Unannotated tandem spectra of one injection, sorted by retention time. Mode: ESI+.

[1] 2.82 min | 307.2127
#,Peak m/z,RelativeIntensity
1,83.0882,19.2
2,109.0815,15.3
3,111.1179,11.7
4,125.0295,17.8
5,152.9995,14.2
6,172.0164,15.6
7,180.9696,14.2
8,195.0911,18.6
9,240.1124,10.8
10,245.0318,15.8
11,264.0440,9.2
12,265.1466,9.7
13,266.0924,20.8
14,267.0524,18.1
15,269.0237,19.7
16,273.0701,8.6
17,285.1237,11.7
18,289.0629,13.1
19,289.2287,8.9
20,291.1639,4.2
21,291.1971,11.1
22,303.0774,10.3
23,305.1079,10.6
24,305.1348,15.0
25,305.2234,15.8
26,307.2138,100.0

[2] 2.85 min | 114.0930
#,Peak m/z,RelativeIntensity
1,113.9500,20.7
2,113.9742,16.2
3,114.0534,46.9
4,114.0691,24.3
5,114.0903,100.0

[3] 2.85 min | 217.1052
#,Peak m/z,RelativeIntensity
1,98.9872,31.3
2,105.0143,24.7
3,105.0338,44.9
4,157.1028,28.2
5,160.9895,14.5
6,171.0305,30.0
7,183.1087,29.1
8,197.0101,100.0
9,215.0318,18.5
10,217.1071,75.8

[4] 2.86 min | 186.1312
#,Peak m/z,RelativeIntensity
1,75.0296,3.8
2,79.0264,3.5
3,93.0425,3.8
4,111.0583,2.9
5,117.0688,3.1
6,120.0491,2.9
7,127.0921,12.5
8,128.0972,5.1
9,145.1041,10.9
10,161.0876,2.6
11,162.0977,2.4
12,162.8513,2.9
13,163.0301,3.3
14,163.1164,76.3
15,163.9616,2.7
16,164.0888,4.7
17,164.1183,15.6
18,165.1044,4.5
19,167.0090,3.7
20,167.0872,2.6
21,169.0836,4.9
22,173.1191,2.4
23,181.0703,2.7
24,181.1276,57.2
25,182.1281,5.6
26,183.1411,3.6
27,186.1291,100.0

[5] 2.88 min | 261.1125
#,Peak m/z,RelativeIntensity
1,85.1071,9.9
2,95.0843,4.7
3,101.0055,16.6
4,105.0312,14.4
5,162.1047,14.4
6,164.9297,3.0
7,178.9548,12.2
8,203.0484,18.0
9,211.9435,11.6
10,219.0138,13.0
11,221.0584,13.3
12,237.0607,15.2
13,238.8161,5.5
14,245.0982,8.8
15,255.9480,11.3
16,261.1111,100.0

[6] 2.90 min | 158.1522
#,Peak m/z,RelativeIntensity
1,97.0663,23.2
2,102.0966,27.1
3,105.0298,14.6
4,139.0969,18.0
5,141.0774,19.3
6,141.0954,21.0
7,146.9596,28.8
8,158.1552,100.0

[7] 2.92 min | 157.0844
#,Peak m/z,RelativeIntensity
1,80.7784,32.4
2,151.9607,100.0

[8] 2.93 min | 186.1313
#,Peak m/z,RelativeIntensity
1,83.0901,3.3
2,99.0666,3.4
3,115.0546,2.5
4,127.0554,2.4
5,127.0925,5.5
6,135.0889,2.1
7,141.0933,2.5
8,145.1041,4.3
9,146.0982,2.3
10,146.1184,2.7
11,163.0537,2.7
12,163.1156,69.2
13,163.9601,4.0
14,164.1214,8.8
15,165.1180,2.7
16,167.0730,2.5
17,167.0896,2.5
18,181.1293,38.3
19,182.0913,4.0
20,182.1315,4.1
21,186.1301,100.0

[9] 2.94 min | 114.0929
#,Peak m/z,RelativeIntensity
1,113.9993,20.7
2,114.0922,100.0

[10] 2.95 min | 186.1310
#,Peak m/z,RelativeIntensity
1,111.0614,3.1
2,115.0428,2.5
3,127.0899,5.1
4,129.0376,2.5
5,145.0732,4.3
6,145.1066,6.3
7,163.1139,83.0
8,164.1097,5.1
9,165.0913,3.1
10,181.1013,8.2
11,181.1267,25.6
12,186.1317,100.0

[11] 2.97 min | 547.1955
#,Peak m/z,RelativeIntensity
1,133.0228,8.0
2,164.0682,6.0
3,193.0473,5.4
4,233.0431,10.2
5,233.0761,27.3
6,234.0683,5.5
7,234.0872,8.1
8,235.1363,8.5
9,263.0713,6.7
10,283.0515,4.7
11,298.0657,8.1
12,299.9360,4.4
13,316.0455,4.1
14,320.1976,6.2
15,337.0348,9.3
16,337.1054,100.0
17,337.1560,8.2
18,338.0264,6.6
19,338.1163,21.8
20,339.1084,14.1
21,346.1440,3.7
22,365.1313,10.9
23,405.0076,4.0
24,425.1792,7.6
25,455.1417,4.5
26,511.2265,9.3
27,526.9921,8.5
28,530.0338,5.4

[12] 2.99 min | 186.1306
#,Peak m/z,RelativeIntensity
1,75.0276,6.5
2,79.0147,3.1
3,89.0189,3.4
4,127.0923,11.2
5,141.1029,3.6
6,145.1002,11.9
7,163.0332,3.3
8,163.0879,21.9
9,163.1138,100.0
10,164.1108,11.5
11,181.0896,8.0
12,181.1276,48.6
13,182.1181,7.0
14,186.1299,99.7

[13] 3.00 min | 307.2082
#,Peak m/z,RelativeIntensity
1,129.0527,51.8
2,135.1184,44.5
3,136.9722,36.4
4,137.0126,88.2
5,155.0054,43.6
6,155.0196,48.2
7,171.0160,100.0
8,173.0119,42.7
9,188.0350,36.4
10,190.9855,58.2
11,199.1026,30.0
12,223.1186,55.4
13,224.1105,46.4
14,239.0703,30.0
15,239.1057,94.5
16,255.1002,30.0
17,257.0840,30.9
18,286.0342,55.4
19,305.1387,44.5

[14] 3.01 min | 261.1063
#,Peak m/z,RelativeIntensity
1,178.9475,79.4
2,210.9950,95.6
3,225.1872,100.0

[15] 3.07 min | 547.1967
#,Peak m/z,RelativeIntensity
1,197.0441,3.3
2,226.0927,3.8
3,233.0692,6.5
4,233.0886,10.0
5,337.0566,11.1
6,337.1049,100.0
7,338.0452,6.0
8,338.1024,28.0
9,339.2151,3.1
10,365.1352,6.3
11,413.1527,3.8
12,431.0887,3.4
13,458.3398,3.3
14,487.0188,3.0
15,518.5144,3.2
16,527.0016,5.1
17,541.2990,3.1
18,545.1791,4.5

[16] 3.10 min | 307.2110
#,Peak m/z,RelativeIntensity
1,121.0123,100.0
2,171.0042,83.5
3,172.0215,48.5
4,173.0835,57.7
5,179.0583,61.8
6,196.9486,15.5
7,209.1279,42.3
8,223.0999,50.5
9,224.1168,43.3
10,239.1067,23.7
11,240.1236,88.6
12,241.1180,35.1
13,243.1045,62.9
14,247.0950,38.1
15,273.1464,73.2
16,291.1407,43.3
17,292.0186,41.2
18,304.9080,22.7
19,305.2365,52.6

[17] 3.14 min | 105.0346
#,Peak m/z,RelativeIntensity
1,105.0343,100.0
2,105.0700,23.4

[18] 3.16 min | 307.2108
#,Peak m/z,RelativeIntensity
1,113.0950,12.0
2,121.0100,9.0
3,121.0223,6.0
4,152.9559,9.9
5,153.0066,10.9
6,155.0056,10.5
7,156.9675,12.2
8,163.0059,11.6
9,164.9890,11.1
10,170.9697,13.7
11,171.0235,15.8
12,172.0151,11.3
13,223.1211,22.1
14,225.1148,8.1
15,239.0858,7.9
16,239.1064,13.7
17,245.1979,8.3
18,246.1512,9.9
19,265.2519,12.2
20,267.0540,10.5
21,271.2423,12.4
22,280.1216,9.2
23,289.0642,5.1
24,289.2101,11.6
25,297.1056,8.6
26,305.1438,15.6
27,305.2471,14.6
28,307.2130,100.0

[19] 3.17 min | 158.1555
#,Peak m/z,RelativeIntensity
1,102.0899,7.4
2,158.1536,100.0

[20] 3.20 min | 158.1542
#,Peak m/z,RelativeIntensity
1,102.0854,14.7
2,111.1082,15.8
3,139.0872,14.9
4,141.0895,22.8
5,158.1529,100.0

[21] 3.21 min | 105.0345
#,Peak m/z,RelativeIntensity
1,104.9964,12.0
2,105.0356,100.0

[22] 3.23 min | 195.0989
#,Peak m/z,RelativeIntensity
1,96.0895,16.2
2,136.1255,12.1
3,166.1286,10.4
4,179.0599,6.2
5,190.9573,11.2
6,195.0978,100.0

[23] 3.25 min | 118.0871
#,Peak m/z,RelativeIntensity
1,118.0879,100.0
2,118.1248,12.0

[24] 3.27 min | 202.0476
#,Peak m/z,RelativeIntensity
1,87.0235,100.0
2,95.0847,98.3
3,186.0778,64.4

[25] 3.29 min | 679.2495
#,Peak m/z,RelativeIntensity
1,337.1035,54.8
2,338.1055,11.3
3,365.1345,100.0
4,366.1411,25.4
5,367.1394,4.3

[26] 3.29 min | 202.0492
#,Peak m/z,RelativeIntensity
1,163.1199,7.2
2,173.9650,8.8
3,202.0512,100.0

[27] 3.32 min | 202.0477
#,Peak m/z,RelativeIntensity
1,87.8717,6.0
2,99.0391,3.6
3,132.0914,14.9
4,163.0219,17.0
5,169.9559,14.9
6,174.0557,19.4
7,179.0177,5.7
8,183.0601,14.0
9,187.0039,19.7
10,202.0475,100.0

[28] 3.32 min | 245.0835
#,Peak m/z,RelativeIntensity
1,82.0027,27.0
2,165.1697,30.4
3,168.0948,17.7
4,168.9389,10.8
5,184.0450,12.3
6,185.1059,39.2
7,188.8681,9.8
8,203.0346,100.0
9,220.9733,32.8
10,245.0844,43.1

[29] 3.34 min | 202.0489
#,Peak m/z,RelativeIntensity
1,156.0887,9.7
2,162.0325,10.6
3,178.1683,7.4
4,184.0987,10.1
5,184.1740,9.4
6,200.0976,11.3
7,202.0507,100.0

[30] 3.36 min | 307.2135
#,Peak m/z,RelativeIntensity
1,95.0374,11.6
2,105.0369,5.4
3,137.0141,9.3
4,147.0889,9.3
5,155.0137,7.3
6,169.1053,6.9
7,170.9705,7.4
8,171.0166,27.4
9,190.1505,7.0
10,196.0921,9.3
11,213.2688,6.9
12,223.0930,6.7
13,223.1187,12.3
14,238.1011,8.0
15,239.1178,19.3
16,248.1041,7.3
17,255.0712,6.9
18,265.0273,10.0
19,266.0314,5.6
20,271.1400,6.9
21,283.0334,18.4
22,287.1335,7.7
23,288.0122,6.4
24,289.1899,5.9
25,291.1855,9.7
26,305.1377,10.6
27,305.2288,6.1
28,307.2123,100.0

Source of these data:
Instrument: maXis
Method: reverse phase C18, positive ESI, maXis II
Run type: blank
Project: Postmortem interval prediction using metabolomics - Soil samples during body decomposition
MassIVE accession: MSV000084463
